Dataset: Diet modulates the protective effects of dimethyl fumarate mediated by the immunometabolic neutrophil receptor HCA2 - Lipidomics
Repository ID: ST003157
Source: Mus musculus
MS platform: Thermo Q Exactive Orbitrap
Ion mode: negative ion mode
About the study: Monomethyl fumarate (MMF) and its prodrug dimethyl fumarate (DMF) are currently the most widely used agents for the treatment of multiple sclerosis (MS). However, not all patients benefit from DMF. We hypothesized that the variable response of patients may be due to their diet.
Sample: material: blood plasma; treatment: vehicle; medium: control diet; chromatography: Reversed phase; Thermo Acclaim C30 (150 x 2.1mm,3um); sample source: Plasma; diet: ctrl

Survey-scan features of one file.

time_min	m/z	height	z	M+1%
5.02	754.2447	5.2e4	-	-
5.02	593.2481	5.2e4	-	-
5.05	873.2300	3.8e5	1	42
5.05	1009.2059	1.7e5	1	49
5.05	727.2264	1.5e5	1	55
5.05	832.2904	1.5e5	1	39
5.05	1077.1920	1.5e5	1	28
5.05	731.2372	1.4e5	-	-
5.05	645.3062	1.4e5	-	-
5.05	465.3316	1.3e5	-	-
5.05	887.2460	1.2e5	-	-
5.05	795.2132	1.2e5	-	-
5.05	955.2332	8.9e4	1	68
5.05	683.2835	7.3e4	-	-
5.05	753.2290	6.9e4	-	-
5.05	487.3799	6.1e4	-	-
5.05	999.1763	5.8e4	-	-
5.05	585.1601	5.8e4	-	-
5.05	1121.2177	5.7e4	-	-
5.05	958.2022	4.9e4	-	-
5.05	405.1901	4.3e4	-	-
5.05	311.2016	4.2e4	-	-
5.08	778.5311	1.2e5	-	-
5.08	819.2580	6.7e4	-	-
5.13	752.5162	1.3e5	1	43
5.13	574.4158	8.0e4	-	-
5.13	615.4615	6.8e4	1	28
5.13	552.3634	5.0e4	-	-
5.15	577.3752	5.4e4	-	-
5.20	913.5862	7.7e5	1	66
5.20	862.6076	1.6e5	1	61
5.20	509.3304	5.8e4	-	-
5.20	911.5711	4.3e4	1	53
5.22	951.5784	7.7e5	1	61
5.22	978.5972	2.7e5	1	67
5.22	1005.6324	9.0e4	1	71
5.22	937.5838	6.8e4	1	74
5.22	564.9374	6.1e4	-	-
5.22	550.3525	5.5e4	-	-
5.22	632.9257	5.4e4	-	-
5.22	1029.5946	3.8e4	1	75
5.25	508.3570	1.6e5	1	31
5.25	722.5055	9.2e4	1	59
5.25	496.9497	4.5e4	-	-
5.27	736.5211	4.1e4	-	-
5.27	576.4315	4.1e4	1	32
5.30	467.3208	4.2e5	1	29
5.30	591.3915	8.4e4	1	28
5.30	548.4099	4.8e4	1	28
5.30	566.3630	4.0e4	1	31
5.30	576.3447	3.8e4	1	43
5.32	547.3088	2.9e5	1	33
5.32	564.2989	1.4e5	1	28
5.32	683.2845	9.4e4	1	31
5.32	615.2967	9.2e4	1	37
5.32	591.3351	8.6e4	1	41
5.32	751.2717	8.1e4	1	33
5.32	472.3476	6.7e4	1	32
5.32	819.2601	6.2e4	-	-
5.32	537.2799	5.2e4	1	37
5.32	887.2463	4.5e4	1	43
5.35	610.4109	6.8e4	1	27
5.35	552.3686	6.0e4	1	35
5.35	550.3894	4.9e4	-	-
5.35	955.2345	4.9e4	-	-
5.35	608.4318	4.3e4	1	45
5.35	491.3212	4.1e4	-	-
5.38	492.3473	2.3e5	1	32
5.38	522.3943	1.8e5	1	28
5.38	582.4159	1.3e5	1	40
5.41	422.3078	1.1e5	1	31
5.41	605.4082	5.2e4	1	45
5.41	446.3323	5.1e4	1	27
5.43	509.3315	6.2e4	1	38
5.49	480.3110	6.2e4	-	-
5.49	698.4796	5.0e4	1	57
5.49	463.3235	4.6e4	1	35
5.49	864.6257	4.0e4	1	67
5.52	494.3635	3.0e5	1	28
5.57	427.3231	5.6e4	1	34
5.63	945.4901	3.9e4	-	-
5.66	818.5584	1.3e5	1	52
5.66	897.6359	1.0e5	1	58
5.66	522.3730	9.2e4	1	35
5.66	481.3363	5.4e4	1	26
5.66	741.3819	4.4e4	-	-
5.66	877.3579	4.2e4	-	-
5.66	816.5420	4.1e4	-	-
5.66	809.3703	4.0e4	-	-
5.68	605.4071	4.9e5	1	42
5.68	561.3240	2.4e5	1	33
5.68	851.6301	2.0e5	1	65
5.68	556.3803	1.8e5	1	37
5.68	923.5083	1.4e5	1	54
5.68	673.3948	1.3e5	1	43
5.68	830.5241	1.1e5	1	45
5.68	578.3145	1.1e5	-	-
5.68	629.3116	7.6e4	-	-
5.68	697.2997	7.6e4	1	30
5.68	866.5573	6.8e4	1	65
5.68	605.3516	6.4e4	1	33
5.68	551.2950	6.1e4	-	-
5.71	765.2869	6.4e4	-	-
5.71	898.5114	3.9e4	-	-
5.73	872.4957	1.4e5	1	49
5.73	1076.4592	7.1e4	-	-
5.73	670.9027	6.5e4	-	-
5.73	844.5713	5.1e4	-	-
5.73	833.2751	4.1e4	-	-
5.73	820.5689	3.9e4	-	-
5.78	588.4311	5.3e5	1	38
5.78	804.5080	5.3e5	1	43
5.78	1008.4703	1.5e5	-	-
5.78	940.4828	1.5e5	1	61
5.78	459.3275	9.2e4	-	-
5.78	547.9580	8.4e4	-	-
5.78	760.5213	7.2e4	1	67
5.78	803.5335	4.4e4	-	-
5.80	520.9106	4.0e5	-	-
5.80	293.1759	3.9e5	1	22
5.80	1109.6929	3.4e5	1	70
5.80	997.4442	3.3e5	1	51
5.80	546.4205	3.3e5	1	20
5.80	929.4561	2.8e5	1	38
5.80	325.1843	2.7e5	1	22
5.80	588.8985	2.6e5	1	9
5.80	667.4592	2.5e5	1	35
5.80	315.0416	2.5e5	-	-
5.80	861.4690	2.5e5	1	53
5.80	339.1999	2.4e5	1	20
5.80	871.4240	2.3e5	-	-
5.80	1235.7083	2.2e5	-	-
5.80	1167.7229	2.2e5	1	72
5.80	725.4939	2.1e5	1	37
5.80	623.2018	2.0e5	1	28
5.80	441.0882	2.0e5	1	39
5.80	311.1687	2.0e5	-	-
5.80	413.2222	2.0e5	1	23
5.80	1303.6952	1.9e5	1	83
5.80	1541.9637	1.9e5	1	83
5.80	1405.9877	1.8e5	1	67
5.80	429.1945	1.7e5	-	-
5.80	555.2140	1.4e5	-	-
5.80	419.1661	1.3e5	-	-
5.80	487.2264	1.2e5	-	-
5.80	1713.2446	1.2e5	-	-
5.80	600.4314	1.2e5	-	-
5.80	265.1480	1.1e5	-	-
5.80	773.1933	1.1e5	-	-
5.80	963.7605	1.1e5	-	-
5.80	841.1804	1.1e5	-	-
5.80	592.3679	1.1e5	-	-
5.80	1780.2302	1.1e5	-	-
5.80	1100.7375	1.1e5	-	-
5.80	794.4826	1.1e5	-	-
5.80	1338.0007	9.5e4	1	128
5.80	991.4263	9.2e4	-	-
5.80	353.2004	9.0e4	-	-
5.80	905.5203	9.0e4	-	-
5.80	1229.6929	8.8e4	-	-
5.80	572.4362	8.3e4	-	-
5.80	576.4308	8.2e4	-	-
5.80	634.4729	8.1e4	1	47
5.80	470.1978	7.8e4	-	-
5.80	1609.9472	7.7e4	-	-
5.80	300.0051	7.4e4	-	-
5.80	842.5572	7.2e4	-	-
5.80	466.9387	7.1e4	-	-
5.80	855.4518	7.1e4	-	-
5.80	632.4575	6.6e4	-	-
5.80	341.9996	6.3e4	-	-
5.80	683.9329	6.2e4	-	-
5.80	297.1530	5.7e4	-	-
5.80	309.1736	5.6e4	-	-
5.80	578.8699	5.5e4	-	-
5.80	440.0806	5.5e4	-	-
5.80	615.9456	5.4e4	-	-
5.80	397.2264	5.4e4	-	-
5.80	384.9355	5.3e4	-	-
5.80	311.2019	4.9e4	-	-
5.80	969.6121	4.7e4	-	-
5.80	558.4202	4.3e4	-	-
5.80	582.8814	4.1e4	-	-
5.80	528.9096	3.9e4	-	-
5.80	316.9476	3.7e4	-	-
5.85	409.3115	7.1e5	1	26
5.85	351.2519	3.4e5	1	29
5.85	589.5182	2.8e5	1	51
5.85	666.4547	2.4e5	-	-
5.85	759.1767	2.2e5	-	-
5.85	590.4205	2.0e5	-	-
5.85	452.9230	1.8e5	-	-
5.85	534.9263	1.6e5	-	-
5.85	1342.7498	1.6e5	1	60
5.85	1473.9718	1.5e5	1	126
5.85	1031.7476	1.5e5	1	51
5.85	1133.4180	1.2e5	1	41
5.85	1066.4344	1.0e5	-	-
5.85	657.5017	9.6e4	-	-
5.85	1079.4460	9.2e4	-	-
5.85	484.2136	8.0e4	-	-
5.85	718.4297	7.5e4	-	-
5.85	510.8818	6.5e4	-	-
5.85	419.2394	6.1e4	-	-
5.85	786.4157	5.9e4	-	-
5.85	788.5517	5.9e4	-	-
5.85	614.4471	5.7e4	-	-
5.85	473.2831	5.4e4	-	-
5.85	658.4349	5.3e4	-	-
5.85	854.4047	5.2e4	-	-
5.85	922.3916	5.1e4	-	-
5.85	751.9212	4.5e4	-	-
5.85	429.1518	4.1e4	-	-
5.88	650.4403	2.4e5	-	-
5.88	865.5048	2.0e5	1	61
5.88	368.2419	1.4e5	-	-
5.88	602.9142	1.4e5	-	-
5.88	717.5203	1.2e5	-	-
5.88	656.8867	1.0e5	-	-
5.88	378.1538	7.6e4	-	-
5.88	828.3905	6.7e4	-	-
5.88	896.3778	6.1e4	-	-
5.88	881.5197	5.8e4	-	-
5.92	619.4233	9.5e4	1	47
5.92	692.4153	9.2e4	-	-
5.92	971.6286	8.3e4	1	43
5.92	760.4023	7.4e4	1	31
5.95	624.4266	4.8e5	1	43
5.95	564.4049	3.9e5	1	34
5.95	1032.3533	3.8e4	1	36
5.98	901.5484	4.9e4	1	55
5.98	593.4077	4.2e4	-	-
6.00	1442.7831	1.3e5	1	87
6.02	1368.7670	1.1e5	1	76
6.05	786.5106	5.8e4	1	45
6.07	536.3891	2.8e5	1	32
6.07	490.3583	8.8e4	1	27
6.07	604.3775	6.8e4	1	36
6.07	655.4238	6.3e4	1	63
6.07	594.3942	4.3e4	1	41
6.11	866.5583	1.1e5	1	49
6.11	572.4367	9.0e4	1	32
6.11	640.3698	4.5e4	1	46
6.13	1472.8149	3.9e4	1	88
6.15	842.5577	1.6e5	1	52
6.15	841.5049	9.4e4	1	61
6.18	780.5478	9.9e4	1	55
6.20	632.9250	5.2e4	-	-
6.22	647.3794	6.3e4	1	39
6.22	605.4079	5.8e4	1	38
6.22	669.3619	5.5e4	1	42
6.22	737.3490	4.1e4	1	44
6.24	579.3914	5.9e5	1	37
6.24	601.3737	1.7e5	1	31
6.24	855.5053	1.5e5	1	49
6.24	820.5727	5.2e4	1	39
6.24	740.4389	4.4e4	1	46
6.24	876.4143	4.3e4	1	51
6.24	805.3369	4.0e4	1	34
6.24	819.5612	3.9e4	-	-
6.24	873.3250	3.8e4	-	-
6.24	1004.1909	3.8e4	1	82
6.27	762.5098	1.3e5	1	50
6.27	672.4511	9.2e4	1	34
6.27	1135.7083	6.0e4	1	73
6.27	705.5208	5.7e4	1	37
6.27	808.4260	4.1e4	1	39
6.27	896.5474	3.8e4	1	61
6.32	750.5365	1.8e5	1	43
6.32	769.5523	3.7e4	1	48
6.37	607.4229	5.5e5	1	36
6.37	817.5047	1.9e5	1	50
6.37	597.3941	1.2e5	1	42
6.37	1534.8497	1.0e5	1	77
6.37	651.4492	9.0e4	1	49
6.37	624.4106	5.1e4	1	52
6.39	1119.7163	2.2e5	1	80
6.39	619.4226	2.1e5	1	41
6.39	911.4629	5.4e4	2	137
6.39	586.4519	5.1e4	-	-
6.39	663.4477	4.7e4	1	42
6.39	609.3940	4.3e4	1	35
6.42	1356.7654	2.5e5	1	69
6.42	1133.6950	9.6e4	1	85
6.42	662.4652	7.3e4	1	35
6.42	1424.7542	5.6e4	1	77
6.42	1234.7431	5.3e4	1	87
6.42	903.4652	4.9e4	2	117
6.44	616.4626	5.9e5	1	40
6.44	735.5310	1.3e5	1	43
6.44	675.5092	5.5e4	1	29
6.44	782.4997	4.4e4	1	50
6.47	925.5232	8.1e4	1	51
6.47	818.5568	7.0e4	-	-
6.47	944.4692	3.9e4	1	63
6.50	854.4995	2.4e5	-	-
6.50	738.5093	1.7e5	1	64
6.50	642.4397	1.4e5	1	41
6.50	1388.7911	9.8e4	1	80
6.50	846.4033	6.6e4	1	38
6.50	710.4271	6.4e4	1	34
6.50	876.4814	5.4e4	1	57
6.50	577.4508	5.2e4	-	-
6.50	659.4298	4.3e4	1	40
6.50	891.6826	4.2e4	1	45
6.50	1269.7321	4.0e4	1	66
6.52	778.4147	5.5e4	1	42
6.52	914.3897	4.4e4	1	44
6.52	792.8621	3.7e4	-	-
6.55	844.5704	4.3e4	-	-
6.57	872.5468	2.3e5	1	50
6.57	612.4678	5.1e4	1	29
6.57	940.5334	3.7e4	1	60
6.60	855.5041	2.5e5	-	-
6.60	724.8742	6.0e4	-	-
6.60	636.4622	4.8e4	-	-
6.60	706.4310	4.2e4	-	-
6.62	638.4418	1.4e5	1	34
6.62	793.5045	1.4e5	-	-
6.62	578.4198	8.9e4	1	38
6.62	905.5211	7.4e4	1	47
6.64	761.5464	4.2e5	1	41
6.64	701.5251	1.3e5	1	55
6.64	474.3627	9.7e4	-	-
6.64	897.5220	5.8e4	1	40
6.64	1033.4978	3.7e4	-	-
6.67	1470.8119	3.4e5	1	79
6.67	762.5090	1.6e5	-	-
6.67	829.5342	9.2e4	1	51
6.67	520.3778	7.6e4	1	27
6.67	1538.7993	7.0e4	1	78
6.67	867.5201	5.2e4	-	-
6.69	686.4658	8.9e4	1	40
6.69	965.5091	5.2e4	1	41
6.69	548.4089	4.6e4	-	-
6.69	958.4165	3.8e4	-	-
6.69	890.4285	3.7e4	-	-
6.69	754.4534	3.7e4	-	-
6.72	1305.7542	1.8e5	1	86
6.72	550.4249	7.4e4	1	32
6.72	1259.7472	6.6e4	1	70
6.72	1373.7413	5.0e4	1	87
6.72	1441.7304	3.9e4	-	-
6.75	922.5621	3.2e5	1	57
6.75	901.5462	1.1e5	1	48
6.75	845.5814	6.3e4	-	-
6.75	1058.5361	4.6e4	1	44
6.77	610.4460	6.8e4	-	-
6.80	831.5031	3.9e5	1	41
6.80	830.4990	3.8e5	-	-
6.80	852.4806	9.1e4	1	46
6.80	920.4684	6.9e4	1	50
6.80	772.5147	6.4e4	-	-
6.80	990.5489	5.1e4	1	63
6.80	796.5333	4.5e4	-	-
6.80	988.4552	4.4e4	1	57
6.80	1056.4423	4.0e4	1	52
6.82	769.5030	1.6e5	1	50
6.82	1189.4857	4.5e4	-	-
6.82	795.5028	3.9e4	-	-
6.85	616.4621	7.0e5	1	33
6.85	611.4089	2.3e5	1	42
6.85	665.4640	1.9e5	1	49
6.85	638.4254	8.0e4	1	51
6.85	846.5865	7.9e4	1	80
6.85	790.5670	7.7e4	1	63
6.85	815.6288	6.4e4	1	58
6.85	1183.6931	4.9e4	1	52
6.88	522.3927	1.4e5	1	25
6.88	1532.8310	8.6e4	1	86
6.88	868.5155	6.1e4	-	-
6.90	787.5228	2.4e5	-	-
6.90	604.4612	2.1e5	1	41
6.90	890.5166	1.6e5	1	54
6.90	818.4981	1.4e5	1	46
6.90	991.4840	1.2e5	1	58
6.90	1026.4932	9.8e4	-	-
6.90	586.4508	8.3e4	1	35
6.90	1094.4783	6.8e4	-	-
6.90	1230.4501	4.7e4	-	-
6.90	1195.4434	4.4e4	-	-
6.90	1263.4303	4.4e4	-	-
6.94	659.5132	6.7e5	1	41
6.94	923.4964	2.0e5	1	52
6.94	958.5047	1.3e5	1	58
6.94	1059.4712	1.0e5	1	61
6.94	763.5116	8.0e4	-	-
6.94	447.3798	6.0e4	-	-
6.97	960.5192	5.8e5	1	55
6.97	855.5046	4.8e5	1	55
6.97	1028.5051	4.2e5	1	50
6.97	1516.8353	2.0e5	1	82
6.97	1164.4786	1.9e5	1	65
6.97	1232.4664	1.8e5	-	-
6.97	1127.4574	9.2e4	-	-
6.97	900.5258	8.9e4	-	-
6.97	1289.7568	8.9e4	1	75
6.97	968.5138	7.1e4	-	-
6.97	866.5549	6.9e4	-	-
7.00	738.5074	5.4e5	1	45
